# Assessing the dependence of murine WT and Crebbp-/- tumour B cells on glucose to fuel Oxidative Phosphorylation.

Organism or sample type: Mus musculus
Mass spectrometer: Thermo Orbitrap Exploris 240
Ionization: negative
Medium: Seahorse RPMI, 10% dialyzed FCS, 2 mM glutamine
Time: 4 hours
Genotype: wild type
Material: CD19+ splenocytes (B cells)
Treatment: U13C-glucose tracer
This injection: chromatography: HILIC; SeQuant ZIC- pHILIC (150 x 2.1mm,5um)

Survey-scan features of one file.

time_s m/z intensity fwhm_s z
570 534.805 3.4e5 33 1
570 458.853 1.1e5 31 -
570 163.015 4.7e4 69 -
570 312.977 4.2e4 10 -
570 631.800 4.1e4 28 -
570 505.015 4.1e4 34 -
570 680.788 4.0e4 20 -
571 152.986 9.2e4 7 -
571 579.803 8.9e4 20 -
572 474.813 1.4e5 34 -
572 335.879 8.7e4 39 -
572 666.758 8.6e4 28 -
572 510.847 7.4e4 33 -
572 639.783 5.4e4 25 -
572 492.823 4.5e4 27 -
572 786.748 4.1e4 16 -
573 158.925 2.1e5 15 -
573 330.879 8.0e4 44 -
573 312.860 5.4e4 29 -
573 211.010 4.0e4 106 -
573 593.781 3.6e4 7 -
574 198.918 3.1e5 62 -
574 532.841 2.4e5 37 -
574 409.145 7.9e4 42 -
574 412.870 7.4e4 47 -
574 668.765 3.7e4 35 -
574 83.025 3.3e4 13 -
574 576.085 4.2e5 7 1
574 568.058 1.7e5 8 1
574 570.064 1.2e5 7 -
574 575.081 7.7e4 7 -
575 721.947 1.1e5 30 -
575 646.782 1.0e5 27 -
575 565.048 3.5e4 8 -
575 669.045 3.4e4 7 -
576 423.161 7.4e4 36 -
576 568.780 7.3e4 33 -
576 574.078 5.1e4 8 -
576 106.041 3.4e4 12 -
577 236.984 8.6e4 33 -
577 481.050 7.3e4 8 -
577 594.772 3.9e4 27 -
577 304.982 3.3e4 14 -
578 428.847 2.4e5 44 -
578 518.820 6.6e4 31 -
578 643.944 4.6e4 23 -
578 437.177 4.1e4 51 -
578 688.739 3.9e4 29 -
579 623.970 1.2e5 39 -
579 280.910 5.4e4 38 -
579 438.853 3.3e4 27 -
580 330.870 2.2e5 55 -
580 136.991 8.1e4 119 -
580 378.886 6.1e4 32 -
580 574.798 5.8e4 34 -
580 395.846 4.2e4 26 -
581 308.057 6.5e5 145 -
581 406.034 2.5e5 59 -
581 525.993 1.3e5 51 -
581 548.805 1.2e5 31 -
581 654.764 5.6e4 27 -
581 498.845 3.3e4 23 -
582 194.901 5.9e5 4 -
582 116.929 5.2e5 4 -
582 354.838 4.6e5 4 -
582 272.883 3.8e5 4 -
582 198.893 3.4e5 6 -
582 195.906 2.0e5 6 -
582 275.872 1.7e5 6 -
582 652.800 5.0e4 28 -
583 74.025 1.5e5 19 -
583 450.829 1.3e5 45 -
583 745.892 4.9e4 23 -
583 237.902 3.7e4 32 -
584 500.972 1.1e5 13 -
584 362.051 8.0e4 9 -
584 570.787 4.6e4 39 -
584 198.992 4.5e4 78 -
584 367.067 3.6e4 18 -
584 743.929 3.5e4 32 -
585 216.928 7.1e5 64 -
585 402.995 5.3e5 14 1
585 408.012 2.8e5 13 -
585 454.838 2.1e5 34 -
585 434.864 1.9e5 47 -
585 645.952 3.9e4 43 -
585 182.046 3.9e4 77 -
586 232.893 1.7e5 97 -
586 255.913 1.2e5 32 -
586 554.823 5.3e4 35 -
586 358.887 5.1e4 50 -
587 590.762 3.8e4 47 -
588 394.846 3.7e5 30 -
588 232.902 5.6e4 61 -
588 259.022 4.8e4 7 -
588 356.999 4.4e4 6 -
589 236.903 6.6e5 36 -
589 352.890 1.9e5 36 -
589 356.861 1.3e5 56 -
589 256.910 9.1e4 31 -
589 309.061 5.6e4 122 -
589 410.868 5.5e4 23 -
589 510.796 4.8e4 47 -
589 250.904 4.4e4 73 -
589 701.943 4.3e4 18 -
589 297.153 4.0e4 50 -
590 116.929 2.2e5 4 -
590 118.952 1.6e5 166 -
590 625.948 8.8e4 26 -
590 332.891 8.6e4 26 -
590 316.877 6.5e4 21 -
590 608.982 5.0e4 17 -
590 412.857 4.4e4 32 -
590 265.043 4.3e4 6 -
590 454.813 4.2e4 25 -
590 625.933 3.3e4 26 -
591 168.981 1.8e5 12 -
591 187.996 1.3e5 8 -
591 472.811 4.6e4 71 -
591 545.968 4.4e4 36 -
591 510.002 4.4e4 19 -
592 603.966 1.6e5 20 1
592 296.869 1.0e5 27 -
592 374.847 9.9e4 21 -
592 392.857 9.2e4 21 -
592 184.986 8.6e4 7 -
592 315.880 7.4e4 25 -
592 272.924 7.2e4 30 -
592 641.912 5.2e4 16 -
592 118.999 4.2e4 51 -
592 470.803 4.2e4 46 -
592 630.965 3.6e4 22 -
593 336.888 1.7e5 53 -
593 256.917 5.3e4 36 -
594 511.005 4.7e5 23 1
594 527.958 8.4e4 26 -
594 527.970 5.6e4 30 -
594 723.926 4.9e4 23 -
595 507.995 9.5e4 24 1
595 263.475 4.3e4 22 -
596 195.906 6.7e5 4 -
596 178.884 4.9e5 4 -
596 352.850 3.7e5 4 -
596 354.838 2.9e5 5 -
596 275.872 2.8e5 4 -
596 273.883 2.3e5 7 -
596 350.860 2.2e5 10 -
596 192.911 1.9e5 7 -
596 198.893 1.7e5 4 -
596 334.841 4.8e4 6 -
596 430.829 4.1e4 75 -
597 214.883 6.9e4 56 -
597 543.935 6.2e4 30 -
597 456.846 5.0e4 47 -
598 276.895 7.8e4 99 -
598 739.889 3.9e4 20 -
599 396.854 5.5e4 28 -
599 476.820 5.4e4 44 -
600 541.958 3.9e4 41 -
601 358.869 4.0e4 91 -
602 178.884 2.6e5 4 -
602 354.839 1.7e5 4 -
602 272.883 6.9e5 5 -
602 195.906 4.4e5 5 1
602 197.895 4.2e5 5 1
602 275.872 1.8e5 5 -
602 296.820 1.8e5 6 -
602 192.911 1.5e5 8 -
602 198.893 9.6e4 7 -
602 428.838 6.6e4 8 -
602 276.870 5.7e4 6 -
602 353.849 5.0e4 8 -
602 486.970 4.3e4 6 -
603 194.928 6.1e5 8 -
603 386.035 3.8e4 120 -
604 289.068 6.4e5 8 1
604 387.035 6.4e5 7 1
604 254.904 3.9e5 15 -
604 387.044 2.4e5 8 1
604 271.057 1.8e5 8 -
604 350.892 8.2e4 14 -
604 402.011 8.1e4 17 -
604 236.893 7.9e4 13 -
604 447.011 4.9e4 8 -
604 314.871 4.8e4 29 -
605 216.909 3.4e4 5 -
606 272.883 4.6e5 4 -
608 209.030 1.9e5 60 -
608 236.023 1.4e5 8 -
609 200.986 1.2e5 35 -
610 238.910 1.4e5 124 -
611 428.016 1.3e5 100 -
611 180.981 5.4e4 45 -
611 288.950 4.7e4 12 -
611 235.913 4.2e4 13 -
611 294.880 3.8e4 32 -
612 88.988 3.7e5 12 -
612 216.916 3.4e4 111 -
613 195.906 4.8e5 4 -
613 197.895 2.3e5 4 -
613 350.860 1.7e5 4 -
613 192.911 1.4e5 4 -
613 178.884 1.4e5 4 -
613 275.872 1.4e5 4 -
613 273.883 1.4e5 6 -
613 611.145 1.1e5 9 1
613 98.967 1.1e5 17 -
613 117.929 9.3e4 6 -
613 305.069 5.1e4 7 -
614 348.912 6.7e4 15 -
614 186.965 4.5e4 10 -
614 426.889 4.3e4 11 -
614 86.043 3.3e4 325 -
615 312.891 2.3e5 14 -
615 330.902 1.9e5 14 -
615 254.875 1.3e5 142 -
615 228.921 8.3e4 12 -
615 313.891 3.5e4 24 -
616 138.971 3.5e5 8 -
616 313.004 1.2e5 65 -
616 136.962 1.0e5 171 -
616 547.975 3.8e4 96 -
617 166.975 5.5e4 7 -
617 169.985 4.7e4 7 -
617 96.972 4.2e4 21 -
618 264.942 4.3e4 6 -
618 200.943 3.9e4 107 -
618 312.007 3.7e4 50 -
619 247.057 4.0e4 7 -
619 267.953 3.4e4 6 -
620 348.903 4.1e5 24 1
620 270.925 3.9e5 17 -
620 98.956 3.1e5 12 -
620 216.919 2.8e5 10 -
620 272.914 2.0e5 10 -
620 196.923 1.5e5 5 -
620 314.896 1.5e5 10 -
620 330.892 1.0e5 17 1
620 175.937 8.7e4 13 -
620 332.881 7.8e4 9 -
620 238.901 6.7e4 13 -
620 352.843 4.9e4 10 -
620 97.960 4.9e4 16 -
620 450.819 4.6e4 9 -
620 406.025 4.3e4 13 -
620 288.987 4.3e4 13 -
620 334.870 3.5e4 8 -
620 472.801 3.5e4 7 -
621 252.915 3.7e5 16 -
621 308.048 2.0e5 12 -
621 216.909 1.7e5 7 -
621 336.878 7.9e4 13 -
621 118.942 6.9e4 11 -
621 428.838 6.5e4 10 -
621 330.861 6.1e4 14 -
621 428.007 5.3e4 12 -
621 254.866 5.1e4 12 -
621 271.925 4.6e4 18 -
621 253.914 3.8e4 15 -
621 454.829 3.3e4 9 -
622 195.906 4.9e5 6 -
622 196.885 2.7e5 6 -
622 273.883 1.6e5 5 -
622 350.860 1.6e5 6 -
622 275.872 1.5e5 7 -
622 117.929 1.4e5 4 -
622 178.884 1.2e5 8 -
622 232.884 6.7e4 12 -
622 198.893 5.7e4 7 -
622 196.905 4.7e4 15 -
622 353.849 4.3e4 15 -
624 129.019 5.7e5 10 1
624 111.009 1.4e5 9 -
624 198.954 5.6e4 254 -
624 434.853 4.5e4 19 -
625 98.967 1.2e5 544 -
625 426.880 6.0e4 36 -
629 149.009 8.6e4 80 -
629 390.981 7.3e4 54 -
631 350.860 1.4e5 4 -
631 310.871 5.2e4 117 -
632 272.883 6.3e5 5 -
632 192.911 1.7e5 5 -
632 117.929 1.7e5 4 -
632 273.883 1.4e5 4 -
632 196.903 7.2e4 6 -
632 118.918 5.2e4 4 -
632 260.910 3.5e4 100 -
633 640.140 9.2e4 8 -
633 294.906 4.6e4 110 -
633 301.978 3.4e4 172 -
634 189.040 4.7e4 11 -
634 447.034 5.2e4 17 -
635 81.046 6.9e5 11 -
636 482.961 2.0e5 28 -
636 154.966 1.6e5 13 -
636 152.927 1.5e5 228 -
636 487.978 1.0e5 28 -
637 442.017 1.1e5 18 -
637 316.850 3.3e4 122 -
638 408.879 8.6e4 40 -
638 253.924 7.5e4 49 -
638 374.834 4.8e4 82 -
638 461.160 3.7e4 151 -
638 372.858 3.5e4 46 -
639 147.030 8.9e4 167 -
639 235.913 6.4e4 32 -
639 443.981 4.3e4 108 -
641 234.914 5.5e5 45 -
641 270.935 4.4e4 50 -
641 220.900 4.2e4 103 -
641 332.898 3.8e4 41 -
642 312.891 3.8e5 44 -
642 348.912 1.5e5 43 1
642 294.880 6.4e4 36 -
643 205.035 1.2e5 64 -
643 236.910 4.3e4 43 -
644 139.007 2.8e5 80 -
644 196.929 9.1e4 154 -
644 390.868 7.5e4 31 -
644 175.946 5.2e4 49 -
644 335.101 4.2e4 37 -
644 176.944 4.0e4 35 -
644 195.992 3.8e4 43 -
645 426.889 7.6e4 44 -
645 313.891 6.2e4 46 -
645 331.901 6.0e4 47 -
646 250.942 1.2e5 8 -
646 248.939 1.2e5 8 -
646 325.916 6.1e4 10 -
647 326.916 1.4e5 8 -
647 328.920 1.4e5 7 -
647 324.914 1.3e5 8 -
647 74.025 1.3e5 12 -
647 246.936 9.7e4 8 -
647 247.938 5.6e4 8 -
647 406.883 4.0e4 8 -
648 312.972 5.7e4 58 -
649 81.046 7.0e5 15 -
650 117.929 3.6e5 4 -
650 114.934 1.4e5 4 -
650 118.927 1.0e5 5 -
650 118.918 6.4e4 5 -
650 194.901 5.2e4 10 -
652 330.902 3.3e5 45 -
652 193.026 9.4e4 28 -
652 449.998 5.2e4 81 -
652 215.056 5.0e4 179 -
652 229.072 3.5e4 89 -
654 339.200 4.1e4 71 -
655 260.892 6.5e4 124 -
656 185.046 3.7e4 234 -
657 422.087 4.7e4 6 -
657 390.950 4.0e4 57 -
659 192.911 2.4e5 4 -
659 273.883 1.7e5 4 -
659 350.860 1.6e5 4 -
659 196.903 1.2e5 4 -
659 270.889 4.8e4 6 -
659 428.838 3.3e4 11 -
661 203.964 3.5e4 7 -
661 116.983 3.3e4 53 -
662 80.965 7.1e5 10 -
662 78.959 4.4e5 32 -
662 173.009 1.1e5 25 -
663 194.030 5.4e4 41 -
664 170.997 6.7e5 17 -
664 81.046 6.5e5 5 -
664 294.993 8.0e4 17 -
665 193.026 1.5e5 55 -
665 195.033 5.0e4 73 -
666 248.023 5.0e4 11 -
667 81.046 6.9e5 8 -
667 174.947 6.5e5 8 -
667 288.851 3.8e4 108 -
667 465.963 3.7e4 104 -
669 585.047 7.9e4 9 -
670 240.871 3.8e4 17 -
671 192.911 3.6e5 4 -
671 117.929 3.4e5 4 -
671 273.883 2.6e5 4 -
671 350.860 2.0e5 4 -
671 196.903 1.6e5 4 -
671 114.934 1.6e5 4 -
671 118.918 1.0e5 6 -
671 196.905 6.9e4 5 -
671 316.888 4.7e4 44 -
673 481.977 3.4e4 39 -
675 286.014 1.6e5 157 -
679 158.944 1.2e5 186 -
679 236.921 4.0e4 141 -
679 81.046 6.3e5 8 -
679 294.868 7.3e4 144 -
680 307.995 7.3e4 130 -
680 411.090 7.2e4 54 -
680 332.853 4.4e4 77 -
681 165.019 1.3e5 218 -
681 118.051 3.7e4 134 -
684 81.046 6.3e5 7 -
684 345.009 4.6e4 105 -
